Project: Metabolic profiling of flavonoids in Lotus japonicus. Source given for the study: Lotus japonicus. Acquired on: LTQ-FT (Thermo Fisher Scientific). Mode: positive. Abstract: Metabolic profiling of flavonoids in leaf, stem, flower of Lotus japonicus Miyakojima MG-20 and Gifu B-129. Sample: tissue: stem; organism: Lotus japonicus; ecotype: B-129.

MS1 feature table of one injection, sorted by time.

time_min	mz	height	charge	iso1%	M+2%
46.23	631.7820	9.5e3	-	-	-
46.23	650.7711	9.4e3	2	42	-
46.23	726.2965	8.8e3	-	-	-
46.26	1283.5654	3.2e4	1	74	27
46.26	1115.5259	2.6e4	1	59	24
46.26	308.0005	2.0e4	-	-	-
46.28	630.7933	3.5e4	-	-	-
46.28	631.2821	3.3e4	2	39	-
46.28	1099.5310	2.8e4	1	67	26
46.28	642.2866	2.7e4	2	49	-
46.28	249.2058	2.2e4	-	-	-
46.28	650.2691	1.9e4	-	-	-
46.28	315.6483	1.6e4	2	28	-
46.28	630.7825	1.5e4	-	-	-
46.28	1262.0855	1.5e4	1	39	-
46.28	315.6501	1.3e4	2	22	-
46.28	558.2666	1.0e4	2	52	-
46.28	315.8994	8.8e3	-	-	-
46.29	959.5200	2.5e4	1	64	17
46.29	550.2697	1.3e4	2	58	-
46.29	1135.5512	8.7e3	1	59	-
46.36	596.2547	1.4e4	-	-	-
46.41	392.1914	9.2e3	-	-	-
46.41	1060.5306	9.1e3	1	52	-
46.43	235.1803	2.9e4	-	-	-
46.43	249.2058	2.5e4	-	-	-
46.43	442.2071	2.0e4	1	24	-
46.43	1124.6366	1.7e4	-	-	-
46.43	377.0414	1.0e4	-	-	-
46.43	447.1623	9.6e3	-	-	-
46.45	308.0005	2.0e4	-	-	-
46.46	1107.5572	3.3e4	1	57	26
46.46	989.3425	1.1e4	1	71	-
46.46	813.4625	8.8e3	1	78	-
46.49	304.6406	9.8e3	-	-	-
46.49	1207.5724	9.7e3	1	68	-
46.51	249.2058	2.1e4	-	-	-
46.58	975.5154	1.3e4	1	66	-
46.59	271.1878	3.5e4	-	-	-
46.59	1337.6355	1.3e4	1	58	31
46.64	1165.5414	1.3e4	1	61	-
46.64	810.8929	1.0e4	-	-	-
46.66	786.4115	9.7e3	1	41	-
46.66	1181.4265	8.6e3	1	61	-
46.68	308.0005	2.1e4	-	-	-
46.68	217.1023	9.2e3	-	-	-
46.69	705.2217	1.7e4	1	39	-
46.69	683.3848	1.1e4	-	-	-
46.69	1216.4635	1.0e4	-	-	-
46.71	1105.5352	3.8e4	1	57	20
46.71	1127.5596	3.6e4	1	54	-
46.71	325.6516	3.4e4	2	24	-
46.71	552.7901	2.6e4	2	52	-
46.71	592.7797	1.5e4	2	48	-
46.71	325.6487	1.5e4	2	38	-
46.71	552.7820	1.2e4	2	52	-
46.71	326.1534	1.1e4	2	20	-
46.73	713.2157	1.8e4	1	32	56
46.73	959.5213	1.6e4	1	56	17
46.73	466.2566	9.9e3	-	-	-
46.73	217.1029	8.9e3	-	-	-
46.74	797.4677	1.2e4	1	37	-
46.76	249.2059	2.0e4	-	-	-
46.76	779.4571	1.1e4	-	-	-
46.76	1119.7243	9.2e3	-	-	-
46.77	309.9976	2.2e4	-	-	-
46.77	471.2122	1.9e4	1	19	-
46.77	269.1746	1.6e4	-	-	-
46.77	928.4376	1.3e4	1	39	-
46.77	449.2382	1.0e4	-	-	-
46.79	431.2275	3.4e4	1	37	-
46.79	235.6105	8.9e3	2	18	-
46.81	957.5045	2.5e4	1	62	-
46.81	494.2233	1.3e4	1	20	-
46.81	1273.5808	1.2e4	1	81	34
46.81	477.1966	1.1e4	-	-	-
46.81	377.0414	8.8e3	-	-	-
46.83	825.2959	9.7e3	1	53	-
46.87	1249.6191	2.7e4	1	66	-
46.91	930.4684	1.2e4	1	46	-
46.92	803.2881	1.6e4	-	-	-
46.92	983.3532	8.9e3	1	56	-
46.96	1207.5719	1.1e4	1	55	-
46.98	235.1803	2.7e4	-	-	-
46.98	596.2546	1.4e4	-	-	-
46.99	1128.3902	1.1e4	1	43	-
47.01	308.0005	2.0e4	-	-	-
47.02	1001.5732	1.5e4	-	-	-
47.04	827.4419	2.9e4	1	47	15
47.04	726.2964	1.8e4	1	38	-
47.04	680.3122	1.1e4	1	26	-
47.06	776.3331	2.0e4	1	43	-
47.06	781.2886	1.1e4	1	45	-
47.08	1001.0716	1.2e4	-	-	-
47.08	1125.6392	9.4e3	-	-	-
47.09	609.2672	1.5e4	-	-	-
47.11	666.3329	2.2e4	1	29	-
47.11	671.2883	1.5e4	1	33	-
47.13	1119.5569	1.5e4	1	60	-
47.15	235.1803	2.3e4	-	-	-
